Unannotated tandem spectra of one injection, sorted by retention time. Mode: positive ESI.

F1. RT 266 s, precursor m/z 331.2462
mass/charge = 105.031; 139.111; 149.058; 155.105; 157.121; 177.090; 201.110; 277.212; 293.209; 295.224
norm. int. = 34; 20; 100; 16; 21; 32; 21; 17; 27; 31

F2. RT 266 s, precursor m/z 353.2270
mass/charge = 105.033; 127.114; 161.136; 167.098; 256.087; 275.212; 316.065; 351.095; 351.212; 353.228
norm. int. = 13; 9; 10; 9; 10; 9; 9; 29; 71; 100

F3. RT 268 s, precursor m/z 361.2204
mass/charge = 92.056; 105.032; 107.034; 143.105; 163.074; 164.077; 174.059; 186.101; 246.085; 271.152
norm. int. = 5; 29; 7; 52; 100; 18; 6; 6; 6; 7

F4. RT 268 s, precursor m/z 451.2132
mass/charge = 132.086; 145.060; 193.121; 218.078; 261.107; 303.133; 323.168; 449.178; 449.244; 451.217
norm. int. = 9; 8; 13; 8; 9; 8; 8; 30; 23; 100

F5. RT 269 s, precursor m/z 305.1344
mass/charge = 111.042; 151.077; 154.018; 171.066; 177.102; 247.099; 269.134; 285.273; 303.163; 305.134
norm. int. = 6; 6; 6; 6; 6; 7; 6; 8; 7; 100

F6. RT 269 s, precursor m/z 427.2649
mass/charge = 147.043; 273.166; 327.150; 367.170; 376.224; 377.263; 395.276; 408.257; 425.210; 427.266
norm. int. = 9; 10; 13; 11; 14; 21; 12; 10; 48; 100

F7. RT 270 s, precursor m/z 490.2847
mass/charge = 145.066; 147.046; 227.126; 235.098; 277.146; 314.055; 365.197; 366.200; 469.245; 470.242
norm. int. = 19; 43; 21; 21; 33; 19; 100; 32; 51; 26

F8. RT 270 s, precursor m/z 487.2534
mass/charge = 103.019; 145.068; 147.046; 227.126; 245.135; 293.171; 299.146; 365.199; 469.242; 470.246
norm. int. = 17; 30; 21; 70; 30; 38; 25; 100; 96; 45

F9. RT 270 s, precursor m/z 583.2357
mass/charge = 133.086; 166.088; 177.111; 199.124; 219.120; 523.221; 579.337; 580.357; 581.366; 583.232
norm. int. = 29; 14; 23; 14; 10; 14; 10; 13; 19; 100

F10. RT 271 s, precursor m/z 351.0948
mass/charge = 105.032; 177.088; 178.092; 179.102; 217.087; 256.163; 335.221; 349.163; 349.199; 351.094
norm. int. = 11; 32; 4; 3; 4; 3; 3; 6; 14; 100

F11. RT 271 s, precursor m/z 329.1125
mass/charge = 105.032; 111.078; 123.080; 149.058; 173.090; 177.089; 178.093; 293.210; 295.190; 309.206
norm. int. = 27; 9; 7; 66; 7; 100; 18; 9; 8; 9

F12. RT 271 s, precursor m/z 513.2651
mass/charge = 177.088; 221.132; 227.065; 251.204; 261.108; 297.205; 321.110; 351.095; 479.298; 513.265
norm. int. = 6; 5; 5; 6; 6; 6; 5; 5; 5; 100

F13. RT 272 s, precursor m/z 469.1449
mass/charge = 227.123; 261.107; 351.216; 376.143; 401.209; 433.282; 435.273; 466.248; 467.264; 469.146
norm. int. = 1; 3; 1; 1; 1; 2; 2; 3; 2; 100

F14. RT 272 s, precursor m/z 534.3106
mass/charge = 103.021; 147.046; 177.107; 189.097; 191.074; 235.096; 367.173; 409.223; 410.223; 534.312
norm. int. = 11; 60; 10; 11; 14; 17; 22; 100; 29; 26

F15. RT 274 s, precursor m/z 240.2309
mass/charge = 105.033; 125.089; 152.156; 154.848; 163.073; 164.076; 172.053; 183.134; 204.145; 240.231
norm. int. = 21; 3; 3; 3; 45; 5; 3; 5; 3; 100

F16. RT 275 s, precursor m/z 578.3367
mass/charge = 147.045; 191.069; 201.128; 261.108; 337.102; 338.108; 365.129; 453.246; 455.260; 578.333
norm. int. = 35; 38; 18; 22; 36; 23; 29; 100; 25; 50

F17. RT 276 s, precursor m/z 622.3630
mass/charge = 103.020; 133.085; 147.045; 191.071; 235.097; 323.152; 337.101; 497.276; 498.278; 622.364
norm. int. = 17; 26; 44; 24; 20; 20; 26; 89; 43; 100

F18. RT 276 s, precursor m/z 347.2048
mass/charge = 121.102; 129.052; 129.090; 130.092; 163.070; 201.109; 273.163; 273.204; 329.193; 330.200
norm. int. = 9; 11; 100; 11; 11; 16; 18; 8; 11; 9

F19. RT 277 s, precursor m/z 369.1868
mass/charge = 140.045; 167.067; 251.045; 252.047; 293.175; 339.123; 355.208; 367.140; 367.210; 369.188
norm. int. = 2; 5; 25; 2; 2; 3; 3; 6; 4; 100

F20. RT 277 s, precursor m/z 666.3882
mass/charge = 144.084; 147.046; 191.071; 236.097; 335.197; 541.302; 542.308; 543.302; 587.274; 666.388
norm. int. = 11; 24; 14; 11; 15; 45; 13; 14; 11; 100

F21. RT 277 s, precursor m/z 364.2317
mass/charge = 129.088; 163.078; 166.999; 185.015; 201.110; 229.088; 238.097; 239.050; 251.045; 265.119
norm. int. = 31; 19; 25; 19; 17; 41; 21; 19; 24; 100

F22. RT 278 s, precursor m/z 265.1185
mass/charge = 129.020; 141.020; 185.011; 201.114; 203.020; 204.023; 229.089; 239.059; 257.069; 265.119
norm. int. = 2; 4; 3; 2; 4; 2; 13; 2; 5; 100

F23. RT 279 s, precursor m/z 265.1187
mass/charge = 129.021; 147.031; 165.043; 185.009; 203.023; 221.033; 229.090; 230.093; 257.068; 265.118
norm. int. = 3; 4; 4; 7; 10; 6; 11; 4; 4; 100

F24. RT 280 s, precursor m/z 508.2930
mass/charge = 111.043; 129.054; 201.112; 273.168; 274.173; 401.214; 402.221; 473.273; 474.278; 491.282
norm. int. = 18; 13; 13; 100; 16; 58; 17; 62; 19; 14

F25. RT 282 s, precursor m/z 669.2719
mass/charge = 169.100; 235.090; 251.131; 316.282; 337.103; 343.112; 666.329; 667.344; 667.397; 669.269
norm. int. = 15; 7; 10; 8; 10; 16; 8; 10; 9; 100

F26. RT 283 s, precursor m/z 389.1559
mass/charge = 106.040; 149.057; 200.086; 227.143; 245.078; 251.051; 267.117; 335.269; 373.183; 389.154
norm. int. = 5; 7; 5; 5; 4; 5; 5; 4; 5; 100

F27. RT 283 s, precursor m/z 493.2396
mass/charge = 273.166; 297.065; 308.191; 337.209; 401.215; 402.229; 429.149; 457.299; 473.271; 493.242
norm. int. = 31; 12; 12; 11; 36; 12; 21; 12; 14; 100

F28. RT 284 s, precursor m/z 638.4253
mass/charge = 209.115; 278.245; 279.238; 280.260; 298.271; 314.158; 316.283; 317.285; 345.134; 549.333
norm. int. = 8; 11; 7; 27; 22; 9; 100; 28; 9; 7

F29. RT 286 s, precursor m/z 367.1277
mass/charge = 105.033; 149.060; 175.017; 177.090; 178.091; 251.045; 252.049; 349.163; 365.134; 365.192
norm. int. = 21; 5; 5; 24; 7; 47; 4; 6; 100; 6

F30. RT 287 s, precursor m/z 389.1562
mass/charge = 177.086; 225.150; 233.081; 251.044; 273.026; 274.031; 290.153; 351.251; 387.175; 389.156
norm. int. = 19; 4; 4; 11; 11; 4; 4; 5; 20; 100

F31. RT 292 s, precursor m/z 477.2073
mass/charge = 109.065; 203.172; 257.195; 269.159; 283.163; 317.290; 442.301; 475.237; 475.294; 477.208
norm. int. = 11; 9; 7; 8; 8; 8; 8; 11; 10; 100

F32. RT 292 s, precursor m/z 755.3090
mass/charge = 116.057; 165.063; 167.081; 194.108; 253.157; 297.182; 365.132; 516.234; 753.428; 755.308
norm. int. = 7; 8; 7; 6; 9; 7; 9; 7; 7; 100

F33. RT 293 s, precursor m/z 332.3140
mass/charge = 98.982; 105.032; 149.058; 150.059; 155.103; 167.108; 270.277; 279.196; 279.224; 332.315
norm. int. = 31; 45; 100; 20; 8; 7; 9; 8; 8; 47

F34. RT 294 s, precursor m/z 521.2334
mass/charge = 121.102; 134.072; 312.151; 332.218; 401.218; 487.293; 487.346; 518.283; 519.326; 521.234
norm. int. = 9; 9; 9; 9; 13; 14; 10; 9; 18; 100

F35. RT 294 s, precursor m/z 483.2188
mass/charge = 117.063; 127.011; 151.072; 193.084; 233.060; 237.074; 259.092; 293.175; 418.235; 483.219
norm. int. = 9; 10; 9; 12; 9; 10; 11; 18; 10; 100

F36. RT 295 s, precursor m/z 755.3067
mass/charge = 105.069; 155.088; 169.100; 181.098; 194.102; 195.116; 209.133; 254.159; 446.509; 755.309
norm. int. = 19; 12; 16; 16; 17; 16; 14; 11; 10; 100

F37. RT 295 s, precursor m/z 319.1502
mass/charge = 103.052; 163.077; 197.118; 220.085; 224.079; 247.102; 259.091; 278.185; 297.063; 319.151
norm. int. = 6; 6; 7; 6; 6; 6; 12; 6; 9; 100

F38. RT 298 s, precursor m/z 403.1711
mass/charge = 111.044; 129.053; 163.075; 183.101; 201.112; 202.113; 329.159; 383.206; 401.216; 403.171
norm. int. = 4; 10; 4; 6; 31; 4; 5; 4; 13; 100

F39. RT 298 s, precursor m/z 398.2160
mass/charge = 101.057; 105.034; 111.041; 129.053; 163.074; 183.100; 201.110; 202.115; 311.147; 329.159
norm. int. = 12; 17; 13; 20; 81; 17; 100; 12; 14; 15

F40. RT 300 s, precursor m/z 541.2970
mass/charge = 95.085; 127.112; 143.105; 212.029; 227.061; 273.168; 303.113; 469.242; 507.368; 541.298
norm. int. = 4; 4; 4; 3; 4; 3; 3; 4; 3; 100

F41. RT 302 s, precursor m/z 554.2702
mass/charge = 105.071; 144.114; 177.087; 227.125; 239.104; 303.119; 337.099; 537.244; 552.298; 552.333
norm. int. = 33; 32; 100; 63; 34; 36; 41; 70; 38; 37

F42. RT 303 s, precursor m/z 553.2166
mass/charge = 105.033; 111.042; 123.042; 175.027; 177.084; 178.098; 258.092; 375.168; 551.337; 553.215
norm. int. = 19; 17; 10; 7; 7; 10; 7; 7; 10; 100

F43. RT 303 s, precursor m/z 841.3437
mass/charge = 107.052; 119.084; 131.084; 147.080; 157.098; 193.102; 207.118; 221.130; 601.252; 841.346
norm. int. = 12; 14; 11; 17; 10; 11; 10; 16; 10; 100

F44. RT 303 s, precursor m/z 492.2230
mass/charge = 105.034; 117.089; 149.059; 150.064; 193.082; 211.096; 265.104; 314.052; 341.102; 342.101
norm. int. = 36; 60; 100; 19; 71; 15; 14; 15; 46; 26

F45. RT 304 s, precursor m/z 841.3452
mass/charge = 129.068; 179.082; 191.087; 221.134; 236.157; 265.111; 279.177; 541.238; 837.415; 841.349
norm. int. = 10; 11; 8; 8; 7; 7; 8; 9; 8; 100

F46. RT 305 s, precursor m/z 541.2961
mass/charge = 227.134; 307.204; 487.333; 498.491; 498.989; 499.505; 507.490; 521.351; 539.318; 541.298
norm. int. = 4; 4; 3; 4; 4; 4; 3; 3; 3; 100

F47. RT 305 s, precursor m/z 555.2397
mass/charge = 117.068; 147.080; 155.103; 173.128; 227.125; 399.235; 495.223; 553.257; 553.335; 555.241
norm. int. = 7; 9; 10; 7; 17; 9; 9; 8; 16; 100

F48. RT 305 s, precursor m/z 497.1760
mass/charge = 123.116; 234.126; 235.052; 261.108; 277.181; 295.189; 337.113; 443.265; 495.321; 497.176
norm. int. = 6; 6; 5; 19; 9; 9; 8; 6; 7; 100

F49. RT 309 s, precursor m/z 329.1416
mass/charge = 105.032; 149.059; 191.178; 265.119; 268.260; 269.267; 291.197; 297.237; 315.124; 329.141
norm. int. = 26; 95; 91; 33; 60; 19; 19; 25; 21; 100

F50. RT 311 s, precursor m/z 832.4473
mass/charge = 119.085; 135.078; 201.113; 401.216; 415.210; 416.207; 417.188; 418.243; 423.197; 432.233
norm. int. = 30; 26; 41; 59; 85; 23; 21; 43; 100; 26

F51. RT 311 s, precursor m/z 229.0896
mass/charge = 123.013; 139.004; 141.022; 156.993; 167.001; 185.010; 203.019; 220.083; 227.122; 229.090
norm. int. = 6; 9; 5; 10; 7; 10; 6; 15; 9; 100

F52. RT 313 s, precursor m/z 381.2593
mass/charge = 105.031; 131.083; 183.102; 226.087; 239.159; 263.083; 296.236; 298.162; 379.199; 381.259
norm. int. = 6; 5; 6; 10; 5; 7; 5; 6; 6; 100

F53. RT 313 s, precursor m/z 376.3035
mass/charge = 105.032; 106.037; 111.043; 123.042; 135.116; 177.090; 179.100; 183.101; 191.179; 255.153
norm. int. = 73; 13; 17; 15; 17; 100; 12; 28; 25; 12

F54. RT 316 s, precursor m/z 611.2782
mass/charge = 105.033; 177.090; 226.085; 275.078; 345.093; 379.105; 403.140; 414.179; 414.681; 415.182
norm. int. = 12; 32; 8; 12; 7; 20; 8; 100; 47; 18

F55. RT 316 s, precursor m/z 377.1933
mass/charge = 105.033; 121.097; 129.053; 133.100; 157.122; 177.090; 191.177; 253.209; 357.231; 377.193
norm. int. = 34; 11; 12; 17; 11; 53; 11; 12; 17; 100

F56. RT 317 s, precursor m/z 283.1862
mass/charge = 153.035; 185.014; 201.055; 211.011; 229.158; 234.108; 239.241; 247.143; 265.183; 283.187
norm. int. = 5; 6; 5; 6; 5; 5; 5; 6; 5; 100

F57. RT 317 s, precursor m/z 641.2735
mass/charge = 119.086; 129.068; 157.099; 199.143; 244.230; 270.146; 299.155; 329.176; 623.335; 641.276
norm. int. = 19; 19; 15; 10; 12; 9; 10; 10; 10; 100

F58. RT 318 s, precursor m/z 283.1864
mass/charge = 135.055; 136.050; 149.055; 149.130; 168.089; 190.095; 252.266; 264.273; 265.267; 283.186
norm. int. = 5; 5; 5; 5; 5; 4; 10; 7; 6; 100

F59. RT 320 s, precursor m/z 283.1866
mass/charge = 131.085; 133.103; 144.114; 166.164; 169.124; 247.243; 252.260; 253.270; 263.102; 283.186
norm. int. = 5; 5; 5; 4; 4; 5; 7; 6; 5; 100

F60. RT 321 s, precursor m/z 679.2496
mass/charge = 95.086; 337.103; 338.108; 362.332; 365.134; 365.235; 366.140; 367.139; 514.208; 524.252
norm. int. = 5; 36; 22; 7; 100; 7; 17; 6; 5; 6

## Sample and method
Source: Homo sapiens
Instrument: maXis
Sample: material: skin swab
Data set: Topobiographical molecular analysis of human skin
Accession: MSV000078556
